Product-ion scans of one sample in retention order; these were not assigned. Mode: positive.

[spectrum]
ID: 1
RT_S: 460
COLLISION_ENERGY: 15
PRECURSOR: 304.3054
   ProductMz    Intensity
-------------------------
      58.062           32
      62.919           28
      90.879           24
      91.055          371
      93.059           74
     109.073           45
     115.981           24
     133.083           42
     139.089           65
     198.094           76
     199.155           29
     212.241          400
     213.237           37
     214.243           41
     216.157           60
     233.934           30
     250.840           98
     250.971           61
     251.110           34
     264.157           48
     286.249           33
     304.304         1000

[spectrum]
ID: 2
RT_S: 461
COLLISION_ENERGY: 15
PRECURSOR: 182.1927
   ProductMz    Intensity
-------------------------
      71.061          458
      98.047          339
     123.091          590
     169.052         1000
     182.190          807
     182.196          326

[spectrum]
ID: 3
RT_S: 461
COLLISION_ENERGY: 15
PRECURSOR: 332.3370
   ProductMz    Intensity
-------------------------
      91.055          136
      93.063           14
     240.272          378
     241.276           89
     332.337         1000

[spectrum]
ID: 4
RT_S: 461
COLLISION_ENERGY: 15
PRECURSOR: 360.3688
   ProductMz    Intensity
-------------------------
      91.055          122
     109.078           15
     187.100           15
     189.117           12
     217.161           30
     241.214           18
     254.251           25
     268.170           13
     268.253           20
     268.304          353
     268.792           21
     269.307           32
     269.314           13
     277.122           24
     304.154           15
     327.857           14
     333.192           16
     339.398           16
     342.027           13
     352.044           13
     355.044           21
     360.368         1000

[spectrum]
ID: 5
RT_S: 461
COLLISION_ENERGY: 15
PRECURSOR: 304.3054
   ProductMz    Intensity
-------------------------
      91.055          343
     111.067           31
     124.080           60
     181.125           70
     192.987           34
     206.104           31
     212.241          583
     213.245          162
     216.087           33
     217.090           43
     220.124           40
     221.834           55
     228.144           39
     244.127           43
     247.049           52
     250.217           30
     250.972           88
     256.140           42
     267.002           64
     267.238           69
     289.291           39
     304.305         1000

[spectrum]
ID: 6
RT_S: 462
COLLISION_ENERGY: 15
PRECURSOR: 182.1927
   ProductMz    Intensity
-------------------------
     105.955          775
     120.090          425
     138.102         1000
     142.065          725
     155.119          521
     168.085          800
     182.193          850

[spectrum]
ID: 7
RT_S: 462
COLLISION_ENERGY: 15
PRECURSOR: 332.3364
   ProductMz    Intensity
-------------------------
      91.055          195
     240.273          553
     241.276           89
     242.279           17
     332.337         1000

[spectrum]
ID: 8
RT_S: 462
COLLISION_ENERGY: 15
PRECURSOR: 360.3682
   ProductMz    Intensity
-------------------------
      65.040           17
      91.055          166
     118.087           19
     166.892           23
     268.304          434
     269.309          147
     270.246           14
     270.313           35
     296.129           29
     360.368         1000

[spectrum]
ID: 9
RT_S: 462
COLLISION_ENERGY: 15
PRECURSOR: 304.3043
   ProductMz    Intensity
-------------------------
      91.056          209
     122.103           24
     137.112           19
     138.107           29
     141.917           27
     144.031           36
     149.124           59
     168.087           24
     174.093           19
     195.094           20
     212.241          487
     213.119           40
     213.246           65
     216.797           25
     232.076           30
     248.216           29
     250.117           29
     250.968           36
     266.026           32
     288.239           35
     291.739           48
     304.305         1000

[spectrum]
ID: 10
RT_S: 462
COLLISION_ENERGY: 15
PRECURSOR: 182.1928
   ProductMz    Intensity
-------------------------
     106.067          702
     121.077          319
     121.087          340
     122.980          468
     128.039         1000
     153.116          511
     182.191          692
     182.196          189

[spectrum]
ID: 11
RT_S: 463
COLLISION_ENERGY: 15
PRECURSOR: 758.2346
   ProductMz    Intensity
-------------------------
      73.047           63
     147.070           89
     207.034           83
     207.039          157
     209.034           48
     221.088          128
     267.003           83
     281.055         1000
     282.054          160
     282.063           49
     283.052          105
     326.969           75
     341.021          245
     342.023          198
     343.024           62
     355.075          137
     415.040           90
     416.048           71
     429.097          111
     503.114          108
     504.115           62
     758.233          395

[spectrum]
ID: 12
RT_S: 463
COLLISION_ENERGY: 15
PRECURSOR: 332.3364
   ProductMz    Intensity
-------------------------
      91.056          218
      92.059           36
     240.272          449
     241.275          109
     332.337         1000

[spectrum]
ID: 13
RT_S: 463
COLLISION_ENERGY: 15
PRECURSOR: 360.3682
   ProductMz    Intensity
-------------------------
      91.055          211
      91.115           19
     268.304          601
     269.306           49
     360.368         1000

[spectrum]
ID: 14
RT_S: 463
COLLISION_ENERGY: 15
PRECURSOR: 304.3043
   ProductMz    Intensity
-------------------------
      91.054          182
      91.058           51
      92.057           15
      92.063           51
     139.099           21
     163.109           19
     203.068           15
     212.239          283
     212.244          198
     213.246           62
     214.249           31
     233.077           22
     249.171           21
     260.129           20
     262.106           15
     268.142           17
     300.997           14
     304.305         1000

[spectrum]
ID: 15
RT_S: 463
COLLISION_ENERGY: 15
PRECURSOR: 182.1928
   ProductMz    Intensity
-------------------------
     100.112          593
     114.034          271
     137.109          629
     155.119          309
     182.191         1000

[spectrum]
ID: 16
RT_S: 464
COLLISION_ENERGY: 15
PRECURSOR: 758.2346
   ProductMz    Intensity
-------------------------
     147.067          119
     207.036          153
     221.086           74
     221.091           97
     267.004           72
     281.056         1000
     282.051           79
     282.059          155
     283.054          155
     326.974          153
     341.023          580
     342.024          203
     355.076          169
     356.076          100
     415.040          162
     415.047          322
     416.043           80
     429.100          160
     430.096          104
     503.117          139
     504.111           78
     758.232          423

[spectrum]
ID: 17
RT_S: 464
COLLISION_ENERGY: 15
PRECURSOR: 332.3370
   ProductMz    Intensity
-------------------------
      91.055          166
      92.059           18
     240.272          436
     241.277           68
     332.337         1000

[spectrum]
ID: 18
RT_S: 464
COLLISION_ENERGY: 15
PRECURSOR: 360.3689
   ProductMz    Intensity
-------------------------
      90.860           21
      91.056          183
      92.058           19
     103.957           16
     105.023           27
     124.088           18
     217.129           19
     238.250           13
     257.130           19
     268.306          392
     269.110           25
     269.308          103
     297.098           14
     304.133           27
     306.169           12
     309.187           20
     327.968           22
     344.133           12
     360.369         1000

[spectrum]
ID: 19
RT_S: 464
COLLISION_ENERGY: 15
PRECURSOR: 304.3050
   ProductMz    Intensity
-------------------------
      64.078          132
      84.063           29
      91.055          160
      92.059           47
      93.046           47
     122.085           25
     130.097           35
     167.138           27
     175.099           60
     188.093           29
     191.112           32
     196.115           26
     204.123           30
     204.150           33
     205.094           24
     212.242          534
     213.241          153
     236.191           25
     265.030           42
     291.250           33
     291.981           30
     304.304         1000

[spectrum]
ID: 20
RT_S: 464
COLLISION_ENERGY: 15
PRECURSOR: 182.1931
   ProductMz    Intensity
-------------------------
      95.062          188
     112.077          173
     112.087          128
     122.100          353
     123.012          180
     123.095          180
     141.104          195
     152.066          173
     161.172          316
     165.071          256
     182.192         1000

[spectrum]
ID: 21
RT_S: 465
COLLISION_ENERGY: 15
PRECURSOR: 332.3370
   ProductMz    Intensity
-------------------------
      91.055          118
      92.059           16
     240.273          421
     241.275           45
     332.337         1000

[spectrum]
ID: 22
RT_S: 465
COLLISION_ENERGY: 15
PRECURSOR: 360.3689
   ProductMz    Intensity
-------------------------
      72.101           83
      91.055          166
     189.099           18
     195.046           27
     201.116           12
     237.923           16
     245.891           16
     268.303          383
     269.303           69
     269.309          162
     293.237           13
     301.191           12
     305.196           12
     321.669           20
     360.368         1000

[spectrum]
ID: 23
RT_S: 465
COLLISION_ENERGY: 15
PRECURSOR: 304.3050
   ProductMz    Intensity
-------------------------
      91.054          162
      91.058           53
      94.067           45
     110.072           74
     119.085           42
     132.059           64
     136.096          105
     147.090           33
     187.103           56
     205.106           36
     207.184           45
     212.154           30
     212.240          820
     213.237           36
     213.246          147
     216.127           32
     234.102           39
     244.129           33
     244.162           58
     266.034           33
     287.128           44
     304.304         1000

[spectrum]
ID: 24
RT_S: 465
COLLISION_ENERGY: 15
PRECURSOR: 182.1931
   ProductMz    Intensity
-------------------------
     100.114          760
     111.092          380
     124.088          440
     142.042         1000
     166.106          440
     182.193          558

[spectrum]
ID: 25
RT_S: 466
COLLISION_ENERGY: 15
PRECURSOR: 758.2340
   ProductMz    Intensity
-------------------------
     147.067          249
     148.066           75
     207.034          160
     221.089          308
     267.003          119
     268.003           67
     281.056         1000
     282.056          182
     283.050          168
     326.972          134
     341.022          424
     342.023          120
     343.020           97
     355.076          254
     356.075           78
     400.985           98
     415.041          180
     416.045          102
     429.095          239
     503.113           73
     505.118           64
     758.240          179

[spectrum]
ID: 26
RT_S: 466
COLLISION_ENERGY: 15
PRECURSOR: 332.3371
   ProductMz    Intensity
-------------------------
      58.065           20
      91.055          186
      92.059           16
     240.272          481
     241.276          162
     259.968           15
     332.337         1000

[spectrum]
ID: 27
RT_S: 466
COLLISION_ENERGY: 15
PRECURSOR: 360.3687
   ProductMz    Intensity
-------------------------
      65.040           37
      83.051           15
      89.046           12
      91.055          163
     164.083           14
     177.830           15
     197.131           23
     200.095           16
     207.814           12
     209.022           12
     230.954           22
     257.013           17
     268.303          372
     269.308           30
     286.784           19
     291.125           13
     328.968           14
     360.368         1000

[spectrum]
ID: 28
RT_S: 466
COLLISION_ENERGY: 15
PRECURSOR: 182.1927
   ProductMz    Intensity
-------------------------
     106.040          975
     107.062          812
     110.074          462
     111.091          234
     138.067          200
     153.072          175
     182.191         1000

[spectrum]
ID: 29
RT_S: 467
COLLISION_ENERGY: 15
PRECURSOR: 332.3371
   ProductMz    Intensity
-------------------------
      91.055          165
     240.272          415
     241.276           80
     332.337         1000

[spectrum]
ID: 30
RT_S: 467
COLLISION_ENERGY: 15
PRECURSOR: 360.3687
   ProductMz    Intensity
-------------------------
      91.055          158
     173.099           19
     245.883           15
     268.304          389
     269.307           62
     360.370         1000

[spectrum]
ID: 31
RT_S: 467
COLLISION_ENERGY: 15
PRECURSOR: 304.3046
   ProductMz    Intensity
-------------------------
      58.064           23
      76.089           28
      91.055          108
     103.054           23
     136.093           50
     136.115           34
     137.107           35
     151.108           23
     155.062           36
     165.132           29
     165.140           45
     185.099           43
     189.144           33
     205.149           36
     212.241          575
     213.245          108
     241.728           29
     248.206           41
     251.315           27
     261.997           61
     288.270           24
     304.307         1000

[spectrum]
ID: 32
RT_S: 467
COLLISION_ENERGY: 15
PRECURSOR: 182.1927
   ProductMz    Intensity
-------------------------
      73.939          568
      97.078          845
     139.111          614
     165.823          446
     182.194         1000

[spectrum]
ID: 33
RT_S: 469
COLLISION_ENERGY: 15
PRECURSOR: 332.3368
   ProductMz    Intensity
-------------------------
      91.055          197
      92.060           16
     240.273          428
     241.276           83
     332.337         1000

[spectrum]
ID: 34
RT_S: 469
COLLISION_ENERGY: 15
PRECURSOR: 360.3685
   ProductMz    Intensity
-------------------------
      91.055          133
     101.013           17
     158.125           22
     183.069           19
     186.109           33
     227.202           25
     244.166           25
     268.304          518
     269.308           38
     274.182           16
     360.368         1000

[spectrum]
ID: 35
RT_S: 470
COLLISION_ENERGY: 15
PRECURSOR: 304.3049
   ProductMz    Intensity
-------------------------
      91.055          569
      92.056           76
      92.060           69
      98.062           64
     124.088           77
     134.072           68
     165.113           64
     170.219           57
     177.067          115
     179.215           89
     190.211           73
     202.112           56
     203.938          172
     212.239          870
     212.246          198
     213.246          160
     214.247          132
     241.194           73
     261.184           73
     266.244           71
     298.738           89
     304.305         1000

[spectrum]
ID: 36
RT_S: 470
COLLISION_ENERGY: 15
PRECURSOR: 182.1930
   ProductMz    Intensity
-------------------------
     109.080          355
     112.089         1000
     121.081          323
     125.074          242
     159.094          355
     165.103          274
     182.191          376
     182.196          301

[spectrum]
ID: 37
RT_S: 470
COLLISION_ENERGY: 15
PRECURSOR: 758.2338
   ProductMz    Intensity
-------------------------
      73.047           60
     147.068          219
     207.037          102
     221.088          246
     223.082           49
     267.002          114
     281.056         1000
     282.057          215
     283.054           94
     299.067           65
     324.990           50
     326.971           74
     341.024          547
     342.025          113
     355.074          129
     356.068           49
     356.075           48
     415.045          108
     429.099           63
     503.116          130
     504.115           63
     758.233          405

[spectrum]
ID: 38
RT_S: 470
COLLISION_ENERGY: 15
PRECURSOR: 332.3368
   ProductMz    Intensity
-------------------------
      91.055          149
     240.273          471
     241.273           34
     241.278           46
     332.337         1000

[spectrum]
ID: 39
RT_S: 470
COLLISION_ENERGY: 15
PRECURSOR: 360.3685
   ProductMz    Intensity
-------------------------
      65.040           21
      91.055           89
     122.061           22
     195.094           26
     268.304          532
     269.309           55
     360.369         1000

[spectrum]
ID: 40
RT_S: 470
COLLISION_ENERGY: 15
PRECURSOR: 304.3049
   ProductMz    Intensity
-------------------------
      91.055          367
     118.050           48
     120.065           61
     123.095           45
     125.083           40
     133.073           34
     139.090           38
     150.084           42
     154.163           53
     162.111           45
     165.085           51
     172.091           32
     191.157           31
     208.118           35
     212.240          417
     213.242           77
     216.128           32
     228.144           34
     239.963           28
     256.119           28
     262.163           29
     304.304         1000

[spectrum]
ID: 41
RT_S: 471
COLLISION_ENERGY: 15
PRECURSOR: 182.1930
   ProductMz    Intensity
-------------------------
      77.038          220
      93.070          309
     100.116          165
     110.068          287
     153.112          176
     182.191         1000
     182.196          801

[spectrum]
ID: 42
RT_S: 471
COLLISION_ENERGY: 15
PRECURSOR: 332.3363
   ProductMz    Intensity
-------------------------
      91.055          137
      92.059           16
     240.272          395
     241.275           65
     332.337         1000

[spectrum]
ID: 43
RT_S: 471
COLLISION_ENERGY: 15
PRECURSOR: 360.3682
   ProductMz    Intensity
-------------------------
      69.025           17
      91.055          267
     109.079           15
     124.120           24
     141.059           18
     146.085           46
     149.885           19
     150.101           25
     175.135           13
     182.137           18
     199.096           13
     211.099           22
     234.172           17
     268.303          406
     269.307           83
     276.017          152
     286.044           17
     286.295           26
     292.138           19
     305.732           48
     344.241           16
     360.367         1000

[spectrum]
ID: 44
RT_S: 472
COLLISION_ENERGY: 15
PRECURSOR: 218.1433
   ProductMz    Intensity
-------------------------
      57.034          692
      84.083          240
      91.053          231
     118.923          477
     134.074         1000
     135.080          354
     135.089          246
     136.089          246
     136.118          354
     138.103          461
     140.120          446
     147.058          338
     148.091          584
     151.100          861
     158.073          415
     159.094          354
     162.106          831
     175.099          461
     177.095          215
     178.069          308
     203.107          354
     206.163          338

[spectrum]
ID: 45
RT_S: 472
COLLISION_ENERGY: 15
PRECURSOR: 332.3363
   ProductMz    Intensity
-------------------------
      91.055          145
     240.272          408
     241.275           89
     332.337         1000

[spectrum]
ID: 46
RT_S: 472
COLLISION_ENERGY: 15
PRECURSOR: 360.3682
   ProductMz    Intensity
-------------------------
      65.038           23
      91.056          111
     109.075           18
     125.100           18
     188.096           28
     211.158           38
     261.131           21
     268.304          549
     269.306           97
     317.215           21
     360.370         1000

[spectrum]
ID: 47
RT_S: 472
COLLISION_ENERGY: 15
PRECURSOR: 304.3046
   ProductMz    Intensity
-------------------------
      91.055          244
     122.072           21
     130.159           19
     137.120           37
     170.157           28
     188.150           55
     204.128           33
     204.163           31
     212.241          627
     213.244          159
     238.054           78
     251.093           30
     260.806           24
     261.154           33
     263.781           23
     266.124           19
     267.000           27
     267.009           22
     272.880           66
     304.304         1000

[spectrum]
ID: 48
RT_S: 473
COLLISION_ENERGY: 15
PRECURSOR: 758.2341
   ProductMz    Intensity
-------------------------
     147.068          351
     149.064           77
     207.034          203
     221.091          466
     281.055         1000
     282.056          388
     283.050          122
     283.056           81
     324.991           98
     326.970          197
     341.021          514
     342.020          131
     342.028          147
     343.020           66
     355.077          190
     415.045          195
     417.037           94
     429.093          322
     430.098          193
     503.117          165
     504.115           79
     758.236          538

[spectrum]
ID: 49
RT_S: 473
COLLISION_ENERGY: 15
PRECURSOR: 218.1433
   ProductMz    Intensity
-------------------------
     102.944         1000
     108.083          421
     109.075          237
     118.920          276
     134.072          211
     148.089          197
     158.073          263
     177.073          237
     184.060          316
     201.052          566
     203.093          434
     204.133          184
     205.090          184

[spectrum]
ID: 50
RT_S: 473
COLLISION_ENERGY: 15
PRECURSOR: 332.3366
   ProductMz    Intensity
-------------------------
      91.055          154
      92.058           16
     240.272          426
     241.276          112
     332.336         1000

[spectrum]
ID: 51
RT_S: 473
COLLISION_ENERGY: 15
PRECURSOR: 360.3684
   ProductMz    Intensity
-------------------------
      91.055          147
      92.057           19
     107.062           25
     185.900           24
     268.303          583
     269.308          161
     270.316           18
     360.369         1000

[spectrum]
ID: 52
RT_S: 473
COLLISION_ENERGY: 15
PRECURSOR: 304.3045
   ProductMz    Intensity
-------------------------
      58.065           51
      91.055          504
      92.059           34
     116.063           52
     136.116           30
     176.120           26
     187.102           43
     190.102           37
     194.794           76
     202.111           43
     212.096           69
     212.240          481
     212.749           48
     213.242           33
     214.179           42
     215.135           50
     237.739           29
     268.149           34
     285.128           31
     286.221           45
     298.229           43
     304.306         1000

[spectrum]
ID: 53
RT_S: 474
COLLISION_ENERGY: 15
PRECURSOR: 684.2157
   ProductMz    Intensity
-------------------------
     147.068          209
     183.150          109
     207.034          201
     221.088          337
     222.088          104
     223.086          195
     267.003          236
     267.008          100
     281.056          302
     341.022         1000
     342.024          119
     355.076          412
     356.077          197
     357.079          169
     401.991           99
     402.991          113
     421.263           99
     429.096          562
     430.097          333
     431.092          100
     666.160          135
     684.214          295

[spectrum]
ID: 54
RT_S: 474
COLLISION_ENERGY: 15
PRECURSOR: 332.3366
   ProductMz    Intensity
-------------------------
      91.055          134
      92.059           32
     240.272          453
     241.274          107
     332.337         1000

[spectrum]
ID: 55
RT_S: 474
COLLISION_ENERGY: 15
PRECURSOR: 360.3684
   ProductMz    Intensity
-------------------------
      91.055          223
     119.084           34
     165.120           17
     190.161           15
     263.138           16
     268.304          497
     269.308          129
     270.244           19
     272.153           29
     360.369         1000

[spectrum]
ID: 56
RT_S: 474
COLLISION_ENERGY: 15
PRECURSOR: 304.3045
   ProductMz    Intensity
-------------------------
      91.056          442
      92.056           52
      92.060           34
     120.044           43
     138.105           54
     151.076           41
     203.135           34
     208.076           47
     209.184           40
     212.240         1000
     213.241           55
     213.247          150
     228.131           37
     250.196           67
     260.210          132
     272.202           46
     286.183           32
     304.307          620

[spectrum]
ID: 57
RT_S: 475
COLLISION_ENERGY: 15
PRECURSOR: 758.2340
   ProductMz    Intensity
-------------------------
      73.047           95
     147.064          130
     147.069          130
     207.036          139
     221.087          113
     281.057         1000
     282.054          291
     283.050          104
     283.057           83
     306.113           64
     326.972           74
     341.025          298
     341.285           78
     342.027          224
     343.019          168
     355.076          175
     415.044          229
     417.044           82
     429.099          233
     503.112          159
     504.113           91
     758.236          406

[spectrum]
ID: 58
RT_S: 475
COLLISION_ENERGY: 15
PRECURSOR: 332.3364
   ProductMz    Intensity
-------------------------
      91.055          159
     240.272          485
     241.276           65
     242.280           15
     332.336         1000

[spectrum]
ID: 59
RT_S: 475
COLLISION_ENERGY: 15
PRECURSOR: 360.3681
   ProductMz    Intensity
-------------------------
      58.066           16
      76.094           12
      91.054          108
      92.059           20
     107.061           19
     141.053           15
     196.066           24
     199.114           11
     216.057           13
     241.093           11
     245.115           11
     260.247           13
     268.303          325
     269.307           81
     284.096           15
     313.963           12
     340.046           12
     342.043           15
     350.668           16
     351.171           14
     360.368         1000

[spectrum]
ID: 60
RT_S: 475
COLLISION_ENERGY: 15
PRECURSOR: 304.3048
   ProductMz    Intensity
-------------------------
      65.040           31
      91.055          403
     109.100           40
     118.042           25
     119.075           36
     129.070           25
     137.087           47
     146.035           32
     148.077           23
     148.084           33
     157.065           39
     165.128           22
     193.146           23
     201.126           27
     212.240          625
     213.242           69
     246.989           82
     248.994           43
     252.953           26
     265.021           22
     289.217           36
     304.304         1000

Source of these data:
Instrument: Waters SYNAPT G2-S
